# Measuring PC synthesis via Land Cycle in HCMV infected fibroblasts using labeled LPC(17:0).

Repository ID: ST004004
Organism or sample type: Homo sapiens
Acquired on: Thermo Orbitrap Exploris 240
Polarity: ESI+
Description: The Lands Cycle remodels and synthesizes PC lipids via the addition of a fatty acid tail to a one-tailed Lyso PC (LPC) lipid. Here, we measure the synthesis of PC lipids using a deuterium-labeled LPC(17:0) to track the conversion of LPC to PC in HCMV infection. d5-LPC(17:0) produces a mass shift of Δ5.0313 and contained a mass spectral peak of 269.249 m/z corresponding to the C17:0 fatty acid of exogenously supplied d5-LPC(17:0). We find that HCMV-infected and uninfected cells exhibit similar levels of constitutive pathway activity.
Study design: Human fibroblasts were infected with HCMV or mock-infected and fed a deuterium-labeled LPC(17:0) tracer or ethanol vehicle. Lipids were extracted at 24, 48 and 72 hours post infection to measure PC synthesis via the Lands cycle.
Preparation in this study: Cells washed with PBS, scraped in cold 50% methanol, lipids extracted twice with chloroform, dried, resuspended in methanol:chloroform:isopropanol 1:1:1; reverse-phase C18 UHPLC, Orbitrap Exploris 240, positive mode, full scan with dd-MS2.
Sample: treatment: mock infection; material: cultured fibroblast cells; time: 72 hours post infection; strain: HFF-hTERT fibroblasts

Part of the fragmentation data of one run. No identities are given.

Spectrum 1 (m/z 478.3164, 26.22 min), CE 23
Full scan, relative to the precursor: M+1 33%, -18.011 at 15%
mz:
59.4355 62.3565 63.3360 67.5953 140.0093 233.4922 304.4643
Relative:
0.986 0.977 1.000 0.910 0.985 0.984 1.000

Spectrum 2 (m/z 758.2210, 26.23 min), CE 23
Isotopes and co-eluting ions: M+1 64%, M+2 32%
mz:
221.0846 225.0431 239.0951 281.0506 299.0616 355.0695 359.0282 415.0351 429.0881 503.1077
Relative:
0.163 0.117 0.179 0.382 1.000 0.395 0.341 0.422 0.545 0.483

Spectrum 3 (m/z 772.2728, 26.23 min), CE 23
mz:
80.9477 111.0123 221.0837 228.9659 704.9160 736.8915
Relative:
0.878 0.514 0.666 1.000 0.594 0.642

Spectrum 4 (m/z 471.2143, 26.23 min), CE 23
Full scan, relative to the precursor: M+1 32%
mz:
88.9787 142.8413 202.0895 280.0226 395.2356 418.4562 471.2140
Relative:
0.107 0.107 0.170 0.103 0.101 0.098 1.000

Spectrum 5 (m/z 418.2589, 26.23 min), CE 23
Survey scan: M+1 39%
mz:
63.9081 78.8947 87.9815 123.1071 154.8913 223.1669
Relative:
0.821 0.831 1.000 0.867 0.937 0.928

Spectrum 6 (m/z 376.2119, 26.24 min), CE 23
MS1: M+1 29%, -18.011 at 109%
mz:
121.0488 202.0895 290.9878 291.9262 297.2197
Relative:
0.540 1.000 0.638 0.642 0.700

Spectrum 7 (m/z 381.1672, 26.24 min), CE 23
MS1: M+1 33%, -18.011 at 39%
mz:
57.9738 67.8885 69.0574 151.9479 241.0825 257.1579 341.1814 381.1669
Relative:
0.053 0.055 0.051 0.057 0.057 0.056 0.053 1.000

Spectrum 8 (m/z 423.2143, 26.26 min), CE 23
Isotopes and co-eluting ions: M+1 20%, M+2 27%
mz:
55.0681 63.0739 113.1511 202.0893 202.1383 204.1888 228.9667 423.2135
Relative:
0.045 0.036 0.047 0.096 0.040 0.044 0.044 1.000

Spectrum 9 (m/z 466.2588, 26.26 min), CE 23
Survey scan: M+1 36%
mz:
68.9457 70.0763 228.9656 318.7231 328.1234
Relative:
0.670 0.541 1.000 0.640 0.627

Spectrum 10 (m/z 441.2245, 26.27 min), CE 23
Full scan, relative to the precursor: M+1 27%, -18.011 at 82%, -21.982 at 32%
mz:
71.9712 202.0895 382.9393 441.2244
Relative:
0.029 0.060 0.028 1.000

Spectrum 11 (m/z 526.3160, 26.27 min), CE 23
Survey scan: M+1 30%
mz:
60.0760 83.8950 110.9018 125.1521 202.0893 228.9704 280.0736 288.9545 471.2501 494.0944
Relative:
0.579 0.619 0.601 0.562 1.000 0.654 0.628 0.584 0.697 0.693

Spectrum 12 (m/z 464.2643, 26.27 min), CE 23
mz:
202.0895 228.9712 294.7879 397.3315
Relative:
0.457 1.000 0.234 0.252

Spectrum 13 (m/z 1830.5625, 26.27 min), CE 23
mz:
155.1585 179.2209 228.9710 302.6631 303.7953 424.5086 478.4568 665.1893 693.1228 1001.8544
Relative:
0.248 0.250 1.000 0.259 0.247 0.235 0.241 0.252 0.292 0.330

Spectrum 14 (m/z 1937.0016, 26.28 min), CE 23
mz:
152.4894 156.5157 184.1655 202.0776 256.6551 328.9534 541.3422 734.3517 1660.5861 1845.0414
Relative:
0.211 0.205 0.211 1.000 0.264 0.233 0.216 0.213 0.227 0.229

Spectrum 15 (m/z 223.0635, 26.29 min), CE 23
mz:
202.0781 203.0822 223.0637
Relative:
0.664 0.136 1.000

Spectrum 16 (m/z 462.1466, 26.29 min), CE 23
mz:
50.9400 67.8868 80.9176 96.0018 113.9384 181.0815 202.0781 330.2357 395.2100
Relative:
0.143 0.159 0.142 0.147 0.143 0.138 1.000 0.144 0.171

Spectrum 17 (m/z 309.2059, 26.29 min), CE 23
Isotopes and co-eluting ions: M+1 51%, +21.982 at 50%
mz:
52.7994 57.5540 65.5316 68.2500 137.2963 184.3819 186.4573 202.0779
Relative:
0.147 0.151 0.131 0.128 0.148 0.147 0.137 1.000

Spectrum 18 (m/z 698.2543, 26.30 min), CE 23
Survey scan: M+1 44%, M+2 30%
mz:
93.9179 173.7998 202.0777 239.0950 281.8404 321.2069 345.7955 428.3259 465.8802
Relative:
0.180 0.191 1.000 0.191 0.177 0.199 0.166 0.186 0.171

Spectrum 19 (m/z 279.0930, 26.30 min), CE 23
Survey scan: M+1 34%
mz:
58.7168 59.4673 79.3882 101.6350 106.7484 109.0180 198.4374 202.0779 279.0933
Relative:
0.059 0.053 0.058 0.053 0.065 0.057 0.059 0.360 1.000

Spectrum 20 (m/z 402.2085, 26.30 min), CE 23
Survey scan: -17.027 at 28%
mz:
93.0852 202.0779 206.1483 233.8420
Relative:
0.196 1.000 0.194 0.205

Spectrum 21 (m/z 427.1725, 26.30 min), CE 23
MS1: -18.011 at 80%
mz:
51.9235 87.9592 202.0780 427.1729
Relative:
0.115 0.102 0.706 1.000

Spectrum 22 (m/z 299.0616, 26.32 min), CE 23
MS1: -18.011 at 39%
mz:
156.8927 168.1041 202.0780 225.1275 299.0630
Relative:
0.216 0.189 1.000 0.587 0.217

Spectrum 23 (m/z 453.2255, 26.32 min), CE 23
mz:
59.9888 86.0600 134.8439 198.0470 202.0772 296.1205 453.2244
Relative:
0.148 0.137 0.176 0.155 0.908 0.145 1.000

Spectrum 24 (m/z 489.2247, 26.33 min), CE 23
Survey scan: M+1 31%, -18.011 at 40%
mz:
97.8560 146.9975 165.0643 489.2250
Relative:
0.030 0.027 0.027 1.000

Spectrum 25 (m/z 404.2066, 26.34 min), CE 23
mz:
75.8763 207.8271 212.7531 215.8357 228.9670 285.8444 401.6578
Relative:
0.688 0.724 0.613 0.708 1.000 0.646 0.682

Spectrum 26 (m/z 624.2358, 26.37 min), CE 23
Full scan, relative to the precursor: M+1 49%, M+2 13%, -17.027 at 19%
mz:
133.1320 148.9131 151.8489 173.7991 216.7557 228.9681 484.9050 526.5148 529.4468
Relative:
0.578 0.597 0.613 0.600 0.693 1.000 0.753 0.613 0.664

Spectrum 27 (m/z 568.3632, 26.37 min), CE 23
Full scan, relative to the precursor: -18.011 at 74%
mz:
95.0182 147.8205 168.9747 176.9516 383.8853 475.0380 530.0039
Relative:
0.841 0.877 1.000 0.891 0.964 0.875 0.994

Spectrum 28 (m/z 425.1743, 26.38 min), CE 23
mz:
72.0119 228.9673 263.9004 425.1752
Relative:
0.123 0.184 0.140 1.000

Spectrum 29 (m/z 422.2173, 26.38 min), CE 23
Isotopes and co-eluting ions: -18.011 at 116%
mz:
178.9066 202.0895 228.9629 228.9762 286.7525 336.8463
Relative:
0.419 0.878 1.000 0.498 0.420 0.468

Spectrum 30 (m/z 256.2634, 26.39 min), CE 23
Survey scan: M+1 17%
mz:
256.2631
Relative:
1.000

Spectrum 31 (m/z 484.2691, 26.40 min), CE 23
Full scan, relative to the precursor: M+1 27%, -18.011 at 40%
mz:
60.9265 82.9639 112.9880 120.8905 133.0860 195.8345 217.9084 349.1973 467.3576 484.2735
Relative:
0.131 0.138 0.136 0.127 0.185 0.135 0.141 0.140 0.233 1.000

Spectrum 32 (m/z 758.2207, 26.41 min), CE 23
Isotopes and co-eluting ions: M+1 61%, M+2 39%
mz:
221.0840 239.0953 281.0513 299.0614 341.0182 355.0702 359.0283 415.0372 429.0882 503.1075
Relative:
0.193 0.161 0.306 1.000 0.114 0.441 0.332 0.398 0.543 0.497

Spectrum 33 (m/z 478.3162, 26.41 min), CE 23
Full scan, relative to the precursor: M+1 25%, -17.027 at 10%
mz:
67.0261 139.9963 150.0024 182.9950 228.9660 235.0932 235.8335 279.2040 443.9911
Relative:
0.739 0.596 0.669 0.614 1.000 0.674 0.618 0.664 0.766

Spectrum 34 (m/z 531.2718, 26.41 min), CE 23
mz:
75.0225 205.7789 243.8976 366.8418 531.2722
Relative:
0.064 0.059 0.067 0.058 1.000

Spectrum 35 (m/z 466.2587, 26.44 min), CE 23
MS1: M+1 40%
mz:
167.8533 197.2201 444.2281 450.2330
Relative:
0.909 1.000 0.915 0.751

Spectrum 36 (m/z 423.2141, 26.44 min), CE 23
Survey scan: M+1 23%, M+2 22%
mz:
50.2897 70.8775 410.8043 423.2138
Relative:
0.021 0.018 0.019 1.000

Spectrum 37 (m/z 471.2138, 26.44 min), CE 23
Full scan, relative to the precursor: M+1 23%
mz:
87.0413 88.9782 124.9698 195.8960 202.0895 255.8359 341.3386 422.1988 428.0607 471.2143
Relative:
0.047 0.058 0.044 0.043 0.078 0.042 0.046 0.049 0.045 1.000

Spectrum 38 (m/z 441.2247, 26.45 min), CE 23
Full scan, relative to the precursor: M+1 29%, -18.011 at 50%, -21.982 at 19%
mz:
183.0414 441.2244
Relative:
0.011 1.000

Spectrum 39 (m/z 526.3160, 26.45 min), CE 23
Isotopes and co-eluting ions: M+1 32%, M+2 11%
mz:
85.8772 112.1532 192.7795 205.9207 286.2466 327.2027 341.7979 476.1024 490.3725 490.8936
Relative:
0.846 0.581 0.628 0.578 0.659 1.000 0.935 0.609 0.625 0.655

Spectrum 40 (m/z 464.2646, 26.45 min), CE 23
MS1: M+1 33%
mz:
88.9783 124.8909 183.1647 202.0895 379.6526
Relative:
0.689 0.536 0.511 1.000 0.600

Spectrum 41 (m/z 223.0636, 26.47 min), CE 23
mz:
177.0928 204.9237 223.0636
Relative:
0.069 0.072 1.000

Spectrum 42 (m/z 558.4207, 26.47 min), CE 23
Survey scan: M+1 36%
mz:
67.0666 89.0599 133.0862 173.1727 177.1664 202.0893 260.8409 339.9055 472.0435 497.7772
Relative:
0.713 0.887 0.714 0.711 0.697 1.000 0.631 0.780 0.679 0.595

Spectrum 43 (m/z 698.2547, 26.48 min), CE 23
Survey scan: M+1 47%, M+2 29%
mz:
81.0366 95.0627 182.8052 228.9723 295.1036 359.7873
Relative:
0.693 0.707 0.658 0.713 1.000 0.690

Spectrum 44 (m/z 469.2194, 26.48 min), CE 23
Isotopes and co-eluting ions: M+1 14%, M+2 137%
mz:
64.0926 125.0746 163.9693 239.7420 265.0206 270.3318 290.1427 315.2055 416.1450 469.2196
Relative:
0.063 0.067 0.066 0.065 0.059 0.061 0.070 0.064 0.088 1.000

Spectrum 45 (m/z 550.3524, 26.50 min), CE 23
mz:
72.9192 142.0214 197.2079 202.0894 217.0037 229.2907 464.7806 530.8024
Relative:
0.519 0.456 0.461 1.000 0.521 0.427 0.526 0.491

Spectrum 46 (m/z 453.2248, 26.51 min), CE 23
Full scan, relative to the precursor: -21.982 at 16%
mz:
50.9748 69.0228 104.1421 411.1735 453.2246
Relative:
0.045 0.042 0.040 0.051 1.000

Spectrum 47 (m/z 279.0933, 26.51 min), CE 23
mz:
64.0534 90.8770 228.9658 279.0930
Relative:
0.045 0.041 0.043 1.000

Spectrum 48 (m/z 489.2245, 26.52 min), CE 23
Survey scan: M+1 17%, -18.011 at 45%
mz:
79.1080 80.7124 95.2310 176.7176 280.1968 489.2250
Relative:
0.012 0.014 0.015 0.013 0.013 1.000

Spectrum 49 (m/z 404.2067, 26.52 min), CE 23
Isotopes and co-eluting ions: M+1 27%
mz:
109.3786 112.2908 218.0940 233.3950 238.4840 353.3876
Relative:
0.921 0.939 0.934 1.000 0.936 0.949

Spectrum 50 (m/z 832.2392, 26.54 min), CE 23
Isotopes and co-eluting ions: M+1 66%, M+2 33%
mz:
202.0894 221.0847 239.0950 281.0509 299.0623 355.0697 415.0367 429.0882 489.0576 503.1047
Relative:
0.125 0.165 0.172 0.194 0.410 1.000 0.135 0.186 0.100 0.102

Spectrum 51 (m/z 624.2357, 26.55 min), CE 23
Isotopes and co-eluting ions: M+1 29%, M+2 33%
mz:
152.9353 190.9256 228.9682 285.7113 319.1898 379.9163
Relative:
0.557 0.499 1.000 0.505 0.646 0.633

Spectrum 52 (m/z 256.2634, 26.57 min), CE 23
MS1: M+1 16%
mz:
256.2626
Relative:
1.000

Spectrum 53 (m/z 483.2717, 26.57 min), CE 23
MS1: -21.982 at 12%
mz:
89.0598 133.0862 147.9812 355.1366 452.2876 461.4800 467.3560
Relative:
0.669 0.832 0.381 0.397 0.396 0.398 1.000

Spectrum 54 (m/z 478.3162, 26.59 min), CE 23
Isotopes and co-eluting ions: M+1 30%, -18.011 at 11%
mz:
55.0234 60.9322 94.8653 101.9961 106.9220 197.8911 221.9692 228.9642
Relative:
0.530 0.671 0.574 0.613 0.675 0.558 0.581 1.000

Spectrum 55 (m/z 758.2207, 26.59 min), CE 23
mz:
221.0843 239.0948 281.0512 299.0612 341.0187 355.0700 359.0285 415.0372 429.0882 503.1080
Relative:
0.277 0.262 0.435 1.000 0.175 0.405 0.450 0.394 0.786 0.586

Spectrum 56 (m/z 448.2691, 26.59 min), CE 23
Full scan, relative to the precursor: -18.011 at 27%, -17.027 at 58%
mz:
78.0422 99.8532 155.0948 228.9585 240.1576 305.2316 319.8244 430.1481
Relative:
0.673 0.657 0.690 0.878 0.742 0.774 0.795 1.000

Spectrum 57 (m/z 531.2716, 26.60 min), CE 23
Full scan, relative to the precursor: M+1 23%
mz:
71.9324 85.0589 129.0120 145.0349 220.0840 531.2715
Relative:
0.025 0.026 0.027 0.023 0.027 1.000

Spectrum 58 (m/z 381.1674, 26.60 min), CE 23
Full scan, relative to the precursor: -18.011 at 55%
mz:
228.9670 381.1670
Relative:
0.043 1.000

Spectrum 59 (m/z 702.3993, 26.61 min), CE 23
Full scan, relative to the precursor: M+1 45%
mz:
89.0599 92.8704 126.0773 133.0860 166.1122 177.1123 367.1645 503.3079
Relative:
0.906 0.419 0.413 1.000 0.377 0.449 0.446 0.729

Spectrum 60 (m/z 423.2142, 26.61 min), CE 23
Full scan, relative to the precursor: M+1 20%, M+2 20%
mz:
83.0569 95.1145 96.9635 133.0865 149.9100 157.8848 362.9999 396.8589 421.6913 423.2139
Relative:
0.011 0.013 0.011 0.014 0.011 0.012 0.012 0.013 0.012 1.000
